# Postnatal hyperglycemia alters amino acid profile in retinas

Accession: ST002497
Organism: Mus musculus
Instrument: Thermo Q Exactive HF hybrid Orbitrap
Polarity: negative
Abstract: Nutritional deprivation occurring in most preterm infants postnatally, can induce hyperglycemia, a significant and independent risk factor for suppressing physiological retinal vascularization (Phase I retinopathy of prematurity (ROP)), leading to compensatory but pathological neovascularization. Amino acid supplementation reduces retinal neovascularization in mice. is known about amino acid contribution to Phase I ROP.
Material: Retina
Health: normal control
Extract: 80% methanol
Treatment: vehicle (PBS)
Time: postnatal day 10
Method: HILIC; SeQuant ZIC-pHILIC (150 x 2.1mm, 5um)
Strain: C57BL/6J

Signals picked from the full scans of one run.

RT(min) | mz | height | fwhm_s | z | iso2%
13.10 | 532.8410 | 3.6e4 | 29 | - | -
13.12 | 255.0745 | 3.7e4 | 16 | - | -
13.12 | 308.9915 | 3.2e4 | 11 | - | -
13.12 | 91.0388 | 2.3e4 | 27 | - | -
13.12 | 189.0030 | 2.1e4 | 15 | - | -
13.12 | 349.0217 | 1.9e4 | 15 | - | -
13.12 | 91.0364 | 1.9e4 | 79 | - | -
13.14 | 106.0398 | 1.3e5 | 9 | - | -
13.14 | 132.9291 | 4.4e4 | 14 | - | -
13.14 | 442.0520 | 4.3e4 | 12 | 2 | -
13.14 | 308.9681 | 3.7e4 | 15 | - | -
13.14 | 107.0350 | 3.6e4 | 15 | - | -
13.14 | 87.0439 | 2.7e4 | 268 | - | -
13.14 | 350.9495 | 1.8e4 | 14 | - | -
13.17 | 356.8611 | 2.6e4 | 48 | - | -
13.17 | 266.9576 | 1.9e4 | 16 | - | -
13.19 | 272.9469 | 3.7e4 | 22 | - | -
13.19 | 304.5787 | 2.8e4 | 18 | - | -
13.21 | 194.9362 | 1.2e5 | 36 | - | -
13.21 | 196.8939 | 8.5e4 | 30 | - | -
13.21 | 165.0182 | 6.5e4 | 19 | 1 | -
13.21 | 484.9864 | 2.9e4 | 14 | - | -
13.21 | 476.9579 | 1.9e4 | 19 | - | -
13.21 | 378.9809 | 1.8e4 | 22 | - | -
13.23 | 132.9850 | 1.6e5 | 8 | - | -
13.23 | 387.1173 | 4.2e4 | 14 | - | -
13.23 | 211.9861 | 3.9e4 | 15 | - | -
13.25 | 133.0413 | 1.1e5 | 7 | - | -
13.25 | 505.9881 | 1.0e5 | 22 | 1 | -
13.25 | 610.1657 | 8.6e4 | 14 | 1 | -
13.25 | 258.0379 | 2.2e4 | 14 | - | -
13.25 | 394.8459 | 2.2e4 | 27 | - | -
13.25 | 199.0003 | 2.0e4 | 16 | - | -
13.25 | 425.1299 | 2.0e4 | 16 | - | -
13.25 | 446.9764 | 1.9e4 | 12 | - | -
13.28 | 535.0371 | 7.2e4 | 14 | 1 | -
13.28 | 203.0664 | 6.8e4 | 14 | - | -
13.28 | 261.0069 | 5.4e4 | 14 | - | -
13.28 | 417.0201 | 5.1e4 | 14 | - | -
13.28 | 198.0034 | 4.5e4 | 15 | - | -
13.28 | 699.1159 | 2.5e4 | 22 | - | -
13.28 | 497.0548 | 2.0e4 | 15 | - | -
13.31 | 96.9508 | 1.1e5 | 15 | - | -
13.31 | 601.1389 | 7.5e4 | 39 | 1 | -
13.31 | 352.8897 | 6.0e4 | 41 | - | -
13.31 | 434.8638 | 3.4e4 | 38 | - | -
13.31 | 355.9608 | 2.2e4 | 11 | - | -
13.31 | 383.1191 | 1.8e4 | 31 | - | -
13.33 | 274.1404 | 8.0e4 | 19 | 1 | -
13.33 | 257.9837 | 7.0e4 | 14 | - | -
13.33 | 236.9020 | 5.7e4 | 34 | - | -
13.35 | 341.1084 | 4.3e4 | 33 | - | -
13.37 | 426.9134 | 2.7e4 | 15 | - | -
13.37 | 312.9770 | 2.6e4 | 14 | - | -
13.37 | 161.0080 | 2.2e4 | 17 | - | -
13.37 | 663.0246 | 2.2e4 | 17 | - | -
13.37 | 91.0388 | 2.0e4 | 14 | - | -
13.39 | 304.9816 | 1.5e5 | 15 | - | -
13.39 | 132.9857 | 4.1e4 | 7 | - | -
13.39 | 170.9958 | 3.0e4 | 39 | - | -
13.39 | 184.0006 | 2.9e4 | 12 | - | -
13.39 | 321.0630 | 2.6e4 | 18 | - | -
13.39 | 500.9717 | 2.1e4 | 14 | - | -
13.39 | 196.0119 | 1.8e4 | 11 | - | -
13.42 | 282.0197 | 1.5e5 | 15 | 2 | -
13.42 | 304.9910 | 1.5e5 | 15 | 1 | -
13.42 | 272.9235 | 4.1e4 | 28 | - | -
13.42 | 279.5661 | 3.8e4 | 10 | 2 | -
13.42 | 328.9367 | 3.7e4 | 18 | - | -
13.42 | 414.0188 | 2.7e4 | 12 | - | -
13.42 | 175.9454 | 1.9e4 | 30 | - | -
13.44 | 560.1403 | 1.0e5 | 12 | 1 | -
13.44 | 201.0371 | 1.0e5 | 15 | 1 | -
13.44 | 266.0877 | 9.8e4 | 12 | - | -
13.44 | 336.8871 | 4.8e4 | 43 | - | -
13.44 | 390.9544 | 4.2e4 | 14 | - | -
13.44 | 364.0647 | 3.3e4 | 14 | - | -
13.44 | 685.0068 | 3.1e4 | 14 | - | -
13.44 | 255.9123 | 2.6e4 | 26 | - | -
13.44 | 285.0184 | 2.4e4 | 15 | - | -
13.44 | 125.0232 | 2.3e4 | 15 | - | -
13.44 | 367.1048 | 2.2e4 | 12 | - | -
13.44 | 361.0074 | 2.0e4 | 15 | - | -
13.44 | 235.0129 | 1.9e4 | 17 | - | -
13.44 | 320.0747 | 1.9e4 | 14 | - | -
13.46 | 314.0183 | 1.6e5 | 15 | 1 | -
13.46 | 299.0144 | 1.6e5 | 17 | 1 | -
13.46 | 394.0670 | 1.2e5 | 11 | - | -
13.46 | 415.0362 | 1.2e5 | 12 | 1 | -
13.46 | 161.0444 | 1.1e5 | 18 | - | -
13.46 | 359.1191 | 7.0e4 | 11 | 1 | -
13.46 | 346.9473 | 6.1e4 | 18 | - | -
13.46 | 252.9237 | 5.6e4 | 25 | - | -
13.46 | 314.8796 | 5.0e4 | 32 | - | -
13.46 | 355.0100 | 4.7e4 | 17 | - | -
13.46 | 396.9914 | 4.0e4 | 16 | - | -
13.46 | 482.1020 | 3.6e4 | 17 | - | -
13.46 | 587.0298 | 3.4e4 | 15 | - | -
13.46 | 194.0213 | 3.4e4 | 17 | - | -
13.46 | 98.9656 | 2.8e4 | 54 | - | -
13.46 | 418.9734 | 2.7e4 | 17 | - | -
13.46 | 99.0075 | 2.5e4 | 30 | - | -
13.46 | 364.9578 | 2.5e4 | 15 | - | -
13.46 | 425.0378 | 2.4e4 | 18 | - | -
13.46 | 228.9958 | 2.0e4 | 15 | - | -
13.46 | 357.0702 | 1.8e4 | 15 | - | -
13.46 | 283.0294 | 1.7e4 | 10 | - | -
13.49 | 480.0215 | 1.1e5 | 11 | 1 | -
13.49 | 319.0366 | 9.1e4 | 14 | - | -
13.49 | 276.0065 | 7.3e4 | 12 | - | -
13.49 | 263.0379 | 6.8e4 | 15 | - | -
13.49 | 135.0010 | 5.0e4 | 18 | - | -
13.49 | 422.0256 | 4.4e4 | 11 | - | -
13.49 | 93.0177 | 4.3e4 | 63 | - | -
13.49 | 429.9429 | 2.9e4 | 12 | - | -
13.49 | 179.0129 | 2.5e4 | 15 | - | -
13.49 | 391.9586 | 2.3e4 | 11 | - | -
13.49 | 320.9963 | 2.3e4 | 21 | - | -
13.49 | 206.9612 | 2.3e4 | 14 | - | -
13.49 | 467.9534 | 2.0e4 | 14 | - | -
13.49 | 260.1247 | 2.0e4 | 12 | - | -
13.51 | 80.9639 | 8.8e4 | 69 | - | -
13.51 | 134.9998 | 7.7e4 | 12 | - | -
13.51 | 179.0112 | 3.5e4 | 14 | - | -
13.51 | 206.9591 | 2.9e4 | 16 | - | -
13.51 | 181.0131 | 2.9e4 | 17 | - | -
13.51 | 234.9129 | 2.0e4 | 25 | - | -
13.51 | 349.9768 | 1.9e4 | 13 | - | -
13.53 | 415.0754 | 2.6e4 | 11 | - | -
13.53 | 293.9815 | 2.4e4 | 15 | - | -
13.53 | 176.0190 | 2.0e4 | 14 | - | -
13.56 | 293.9687 | 5.9e4 | 12 | - | -
13.56 | 317.0985 | 4.2e4 | 14 | - | -
13.56 | 135.0576 | 4.1e4 | 14 | - | -
13.56 | 481.0500 | 3.4e4 | 15 | 1 | -
13.56 | 468.9988 | 2.2e4 | 10 | - | -
13.56 | 207.0687 | 1.8e4 | 11 | - | -
13.58 | 403.1465 | 5.8e4 | 12 | 1 | -
13.58 | 94.9630 | 2.2e4 | 14 | - | -
13.58 | 134.0459 | 2.2e4 | 125 | - | -
13.58 | 203.0552 | 1.7e4 | 10 | - | -
13.60 | 180.5206 | 9.6e4 | 15 | 2 | -
13.60 | 91.0385 | 1.9e4 | 14 | - | -
13.63 | 460.0273 | 8.7e4 | 15 | - | -
13.63 | 579.9866 | 2.3e4 | 11 | - | -
13.65 | 393.0074 | 1.4e5 | 17 | 1 | -
13.65 | 106.0398 | 8.0e4 | 6 | - | -
13.65 | 381.9848 | 6.1e4 | 10 | - | -
13.65 | 384.0323 | 4.1e4 | 14 | - | -
13.65 | 482.0093 | 3.2e4 | 14 | - | -
13.65 | 387.0920 | 3.2e4 | 11 | - | -
13.65 | 342.9287 | 3.0e4 | 11 | - | -
13.65 | 536.0689 | 2.0e4 | 15 | - | -
13.67 | 262.9625 | 1.1e5 | 14 | - | -
13.67 | 282.9621 | 7.7e4 | 36 | - | -
13.67 | 332.1095 | 3.1e4 | 13 | 1 | -
13.67 | 395.0227 | 2.0e4 | 33 | - | -
13.67 | 175.0350 | 1.8e4 | 14 | - | -
13.72 | 500.0827 | 1.4e5 | 10 | 1 | 5
13.72 | 416.9657 | 2.3e4 | 14 | - | -
13.74 | 476.9580 | 2.2e4 | 14 | - | -
13.77 | 378.9809 | 4.5e4 | 16 | - | -
13.77 | 254.9907 | 2.4e4 | 14 | - | -
13.77 | 742.0690 | 2.1e4 | 14 | - | -
13.77 | 199.0004 | 2.1e4 | 13 | - | -
13.77 | 336.9993 | 2.0e4 | 16 | - | -
13.77 | 467.0440 | 2.0e4 | 13 | - | -
13.77 | 454.9758 | 1.8e4 | 13 | - | -
13.79 | 511.1050 | 5.4e4 | 14 | 1 | -
13.79 | 443.0159 | 4.1e4 | 15 | 1 | 98
13.79 | 519.0518 | 3.6e4 | 13 | - | -
13.79 | 303.1763 | 2.8e4 | 10 | - | -
13.79 | 160.9609 | 2.4e4 | 17 | - | -
13.81 | 325.0648 | 8.8e4 | 14 | 1 | -
13.81 | 80.9639 | 7.9e4 | 15 | - | -
13.81 | 461.0267 | 7.8e4 | 17 | - | -
13.81 | 130.0315 | 7.2e4 | 13 | - | -
13.81 | 96.9759 | 5.8e4 | 58 | - | -
13.81 | 96.0079 | 2.8e4 | 17 | - | -
13.81 | 302.0099 | 2.5e4 | 13 | - | -
13.81 | 281.0039 | 2.5e4 | 17 | - | -
13.81 | 513.1205 | 2.4e4 | 15 | - | -
13.81 | 151.0385 | 2.1e4 | 17 | - | -
13.81 | 385.6054 | 1.8e4 | 14 | - | -
13.81 | 772.2192 | 1.7e4 | 15 | 1 | -
13.81 | 374.0682 | 1.7e4 | 14 | - | -
13.84 | 459.0654 | 1.6e5 | 10 | 1 | 3
13.84 | 128.0340 | 9.9e4 | 19 | - | -
13.84 | 154.9739 | 8.2e4 | 14 | - | -
13.84 | 535.1181 | 5.7e4 | 10 | 1 | -
13.84 | 304.0805 | 3.2e4 | 13 | - | -
13.84 | 423.0419 | 2.9e4 | 17 | - | -
13.84 | 115.0444 | 2.3e4 | 11 | - | -
13.86 | 495.1101 | 4.2e4 | 17 | 1 | -
13.86 | 105.0181 | 3.3e4 | 54 | - | -
13.86 | 318.0936 | 2.1e4 | 15 | - | -
13.86 | 91.0051 | 1.7e4 | 76 | - | -
13.89 | 373.0648 | 1.5e5 | 15 | - | -
13.89 | 297.0699 | 8.9e4 | 14 | 1 | -
13.89 | 241.0112 | 6.7e4 | 15 | - | -
13.89 | 350.1022 | 3.4e4 | 12 | - | -
13.89 | 395.0468 | 3.3e4 | 17 | - | -
13.89 | 377.0123 | 2.6e4 | 36 | - | -
13.89 | 579.1791 | 2.2e4 | 11 | - | -
13.89 | 257.0774 | 2.0e4 | 12 | - | -
13.89 | 137.5410 | 1.9e4 | 12 | - | -
13.89 | 685.1108 | 1.8e4 | 10 | - | -
13.89 | 199.9683 | 1.8e4 | 22 | - | -
13.91 | 429.0872 | 1.3e5 | 14 | 1 | 8
13.91 | 332.0206 | 9.2e4 | 16 | 1 | 6
13.91 | 523.0573 | 8.6e4 | 16 | 1 | 11
13.91 | 212.0358 | 5.6e4 | 11 | - | -
13.91 | 461.0810 | 4.9e4 | 12 | 1 | -
13.91 | 303.1798 | 2.9e4 | 13 | - | -
13.91 | 94.9963 | 2.5e4 | 10 | - | -
13.91 | 380.0150 | 2.2e4 | 21 | - | -
13.91 | 275.1712 | 2.0e4 | 11 | - | -
13.93 | 370.9781 | 5.3e4 | 21 | - | -
13.93 | 304.0604 | 2.1e4 | 15 | - | -
13.95 | 447.0622 | 6.9e4 | 16 | 1 | 9
13.95 | 402.0104 | 5.8e4 | 18 | 1 | -
13.95 | 152.9851 | 2.8e4 | 15 | - | -
13.95 | 198.9908 | 2.1e4 | 15 | - | -
13.97 | 545.0394 | 2.4e4 | 16 | - | -
14.00 | 261.0723 | 4.8e4 | 16 | 1 | -
14.00 | 368.0587 | 2.8e4 | 15 | - | -
14.00 | 304.9440 | 1.9e4 | 21 | - | -
14.06 | 665.2149 | 1.2e5 | 32 | 1 | 7
14.06 | 241.0588 | 1.1e5 | 40 | - | -
14.06 | 118.9973 | 1.1e5 | 19 | - | -
14.06 | 226.9411 | 5.1e4 | 26 | - | -
14.06 | 206.9667 | 3.4e4 | 30 | - | -
14.06 | 475.0603 | 2.8e4 | 11 | - | -
14.06 | 230.9961 | 2.4e4 | 16 | - | -
14.06 | 235.0452 | 2.0e4 | 17 | - | -
14.09 | 149.0080 | 1.6e5 | 14 | - | -
14.09 | 271.0567 | 6.0e4 | 11 | 1 | -
14.09 | 294.0285 | 4.7e4 | 18 | - | -
14.09 | 387.0443 | 3.8e4 | 11 | 1 | -
14.09 | 340.9397 | 2.1e4 | 20 | - | -
14.09 | 220.8990 | 1.8e4 | 23 | - | -
14.11 | 314.9049 | 4.4e4 | 18 | - | -
14.11 | 304.0784 | 3.7e4 | 15 | - | -
14.11 | 94.9959 | 2.5e4 | 38 | - | -
14.11 | 194.9048 | 2.2e4 | 24 | - | -
14.13 | 80.9639 | 7.1e4 | 16 | - | -
14.13 | 247.0565 | 6.2e4 | 12 | 1 | -
14.13 | 252.9237 | 5.5e4 | 19 | - | -
14.13 | 316.0338 | 2.9e4 | 15 | - | -
14.13 | 156.9419 | 2.4e4 | 34 | - | -
14.16 | 336.8869 | 3.0e4 | 19 | - | -
14.16 | 192.9186 | 2.4e4 | 20 | - | -
14.16 | 96.9515 | 2.3e4 | 7 | - | -
14.16 | 188.9383 | 2.2e4 | 25 | - | -
14.18 | 158.9429 | 1.2e5 | 25 | - | -
14.18 | 102.0548 | 7.1e4 | 71 | - | -
14.18 | 224.9151 | 4.4e4 | 23 | - | -
14.18 | 238.9097 | 4.1e4 | 23 | - | -
14.18 | 296.0076 | 4.1e4 | 41 | - | -
14.18 | 356.3868 | 2.8e4 | 16 | - | -
14.20 | 314.0183 | 3.3e4 | 42 | - | -
14.20 | 260.8918 | 3.2e4 | 20 | - | -
14.20 | 122.9663 | 2.7e4 | 27 | - | -
14.20 | 270.9250 | 2.2e4 | 16 | - | -
14.20 | 536.0847 | 2.1e4 | 18 | - | -
14.22 | 172.9569 | 1.2e5 | 23 | - | -
14.22 | 196.9279 | 3.2e4 | 27 | - | -
14.22 | 281.0040 | 2.3e4 | 14 | - | -
14.22 | 288.0833 | 2.2e4 | 19 | - | -
14.22 | 336.9994 | 2.0e4 | 14 | - | -
14.24 | 106.0398 | 1.1e5 | 10 | - | -
14.24 | 162.9589 | 3.0e4 | 25 | - | -
14.24 | 107.0350 | 2.5e4 | 10 | - | -
14.24 | 184.9670 | 2.5e4 | 31 | - | -
14.27 | 118.9170 | 3.6e4 | 11 | - | -
14.27 | 353.0040 | 3.1e4 | 14 | - | -
14.29 | 168.9801 | 9.8e4 | 12 | - | -
14.29 | 166.9563 | 2.1e4 | 31 | - | -
14.31 | 175.0237 | 3.8e4 | 37 | - | -
14.31 | 132.0290 | 3.7e4 | 26 | - | -
14.31 | 187.0238 | 2.2e4 | 12 | - | -
14.34 | 254.0148 | 2.2e4 | 12 | - | -
14.34 | 195.0500 | 2.1e4 | 30 | - | -
14.36 | 298.0457 | 2.3e4 | 19 | - | -
14.36 | 318.0938 | 2.2e4 | 15 | - | -
14.36 | 238.9002 | 2.0e4 | 16 | - | -
14.36 | 91.0386 | 1.8e4 | 18 | - | -
14.36 | 368.0764 | 1.7e4 | 12 | - | -
14.38 | 165.0393 | 1.3e5 | 24 | - | -
14.38 | 205.0344 | 1.3e5 | 16 | 1 | -
14.38 | 98.9655 | 2.3e4 | 39 | - | -
14.41 | 275.0881 | 9.2e4 | 14 | - | -
14.41 | 93.0177 | 3.8e4 | 18 | - | -
14.43 | 313.0036 | 4.1e4 | 26 | - | -
14.43 | 188.9559 | 2.6e4 | 14 | - | -
14.43 | 96.9859 | 1.9e4 | 15 | - | -
14.45 | 334.9572 | 2.1e4 | 11 | - | -
14.48 | 80.9639 | 8.0e4 | 40 | - | -
14.48 | 588.0751 | 5.4e4 | 15 | 1 | -
14.48 | 714.2448 | 5.3e4 | 12 | 1 | -
14.48 | 260.1247 | 2.1e4 | 15 | - | -
14.48 | 298.0228 | 1.8e4 | 22 | - | -
14.50 | 246.0613 | 6.5e4 | 15 | 1 | -
14.50 | 88.9715 | 2.5e4 | 6 | - | -
14.50 | 94.9627 | 2.3e4 | 19 | - | -
14.50 | 229.0459 | 2.1e4 | 13 | - | -
14.52 | 306.0661 | 7.1e4 | 11 | 2 | -
14.52 | 281.0146 | 3.2e4 | 17 | - | -
14.54 | 633.1267 | 7.3e4 | 15 | - | -
14.54 | 256.9699 | 4.4e4 | 15 | - | -
14.54 | 397.0376 | 2.6e4 | 16 | - | -
14.54 | 282.0826 | 1.8e4 | 11 | - | -
14.56 | 106.0398 | 1.2e5 | 7 | - | -
14.56 | 210.9714 | 5.4e4 | 16 | - | -
14.56 | 262.9528 | 3.9e4 | 32 | - | -
14.56 | 302.1466 | 2.5e4 | 13 | - | -
14.59 | 93.0177 | 4.0e4 | 6 | - | -
14.61 | 89.0021 | 2.2e4 | 13 | - | -
14.63 | 274.1405 | 6.1e4 | 13 | - | -
14.63 | 288.9492 | 5.6e4 | 13 | - | -
14.63 | 554.1230 | 5.6e4 | 23 | - | -
14.63 | 351.0564 | 3.9e4 | 8 | - | -
14.63 | 186.9639 | 3.6e4 | 13 | - | -
14.63 | 103.0024 | 3.3e4 | 39 | - | -
14.63 | 709.1105 | 3.3e4 | 16 | 1 | 16
14.65 | 270.9249 | 9.2e4 | 7 | - | -
14.65 | 252.9141 | 3.4e4 | 8 | - | -
14.65 | 298.0362 | 1.9e4 | 27 | - | -
14.67 | 370.9686 | 1.5e5 | 8 | - | -
14.67 | 298.0269 | 6.7e4 | 11 | - | -
14.67 | 158.9334 | 5.4e4 | 13 | - | -
14.67 | 272.9139 | 3.5e4 | 8 | - | -
14.67 | 306.9971 | 2.6e4 | 7 | - | -
14.67 | 176.9253 | 2.2e4 | 7 | - | -
14.70 | 302.9659 | 1.5e5 | 9 | 1 | -
14.70 | 320.9764 | 5.4e4 | 8 | - | -
14.70 | 230.9631 | 4.2e4 | 13 | - | -
14.70 | 275.0170 | 3.2e4 | 22 | - | -
14.74 | 194.9750 | 1.5e5 | 8 | - | -
14.76 | 152.9164 | 4.3e4 | 24 | - | -
14.76 | 91.0387 | 2.1e4 | 24 | - | -
14.76 | 173.0486 | 1.9e4 | 9 | - | -
14.78 | 433.9828 | 5.2e4 | 16 | - | -
14.78 | 316.8722 | 4.2e4 | 13 | - | -
14.78 | 135.0300 | 3.3e4 | 28 | - | -
14.78 | 136.9514 | 2.1e4 | 24 | - | -
14.78 | 270.9760 | 2.0e4 | 13 | - | -
14.78 | 118.9420 | 1.8e4 | 13 | - | -
14.80 | 79.9561 | 5.9e4 | 16 | - | -
14.80 | 114.9350 | 5.5e4 | 13 | - | -
14.80 | 412.8438 | 4.9e4 | 12 | - | -
14.80 | 198.9180 | 4.1e4 | 13 | - | -
14.80 | 198.9264 | 3.6e4 | 14 | - | -
14.80 | 143.9144 | 3.0e4 | 26 | - | -
14.80 | 222.8597 | 2.4e4 | 16 | - | -
14.80 | 493.9620 | 1.9e4 | 12 | - | -
14.80 | 91.0049 | 1.9e4 | 16 | - | -
14.82 | 442.0165 | 1.6e5 | 21 | 1 | -
14.82 | 292.8945 | 7.9e4 | 12 | - | -
14.82 | 539.9845 | 3.5e4 | 14 | - | -
14.82 | 178.9116 | 1.9e4 | 13 | - | -
14.84 | 254.8937 | 1.2e5 | 14 | - | -
14.84 | 167.5032 | 4.7e4 | 14 | - | -
14.84 | 93.0177 | 4.3e4 | 22 | - | -
14.84 | 180.9414 | 3.5e4 | 26 | - | -
14.84 | 276.8416 | 3.1e4 | 14 | - | -
14.84 | 179.8816 | 2.7e4 | 17 | - | -
14.84 | 338.8539 | 2.7e4 | 14 | - | -
14.84 | 236.8829 | 2.4e4 | 12 | - | -
14.84 | 175.9359 | 1.8e4 | 22 | - | -
14.87 | 194.9762 | 1.6e5 | 13 | - | -
14.87 | 259.8389 | 1.2e5 | 14 | - | -
14.87 | 232.8827 | 2.7e4 | 21 | - | -
14.87 | 98.9725 | 2.1e4 | 9 | - | -
14.87 | 217.9079 | 1.8e4 | 17 | - | -
14.87 | 197.9214 | 1.8e4 | 12 | - | -
14.87 | 412.8533 | 1.7e4 | 16 | - | -
14.89 | 434.8257 | 6.9e4 | 13 | - | -
14.89 | 330.8414 | 4.1e4 | 14 | - | -
14.89 | 91.0387 | 2.3e4 | 9 | - | -
14.89 | 290.9673 | 2.1e4 | 13 | - | -
14.91 | 196.8843 | 1.0e5 | 14 | - | -
14.91 | 218.9043 | 7.9e4 | 18 | - | -
14.91 | 456.8076 | 7.4e4 | 14 | - | -
14.91 | 254.9031 | 3.3e4 | 26 | - | -
14.91 | 98.9656 | 2.4e4 | 64 | - | -
14.91 | 576.7573 | 1.8e4 | 14 | - | -
14.91 | 232.8737 | 1.8e4 | 18 | - | -
14.93 | 96.9410 | 1.5e5 | 13 | - | -
14.93 | 135.0299 | 2.8e4 | 7 | - | -
14.93 | 436.9557 | 2.5e4 | 13 | - | -
14.93 | 358.8404 | 2.0e4 | 8 | - | -
14.96 | 238.8907 | 6.2e4 | 14 | - | -
14.96 | 272.9139 | 4.2e4 | 8 | - | -
14.96 | 106.0398 | 3.9e4 | 8 | - | -
14.96 | 270.9249 | 3.9e4 | 9 | - | -
14.96 | 434.8351 | 2.0e4 | 14 | - | -
14.98 | 336.8675 | 4.0e4 | 9 | - | -
14.98 | 353.8987 | 3.1e4 | 8 | - | -
14.98 | 260.8729 | 2.2e4 | 11 | - | -
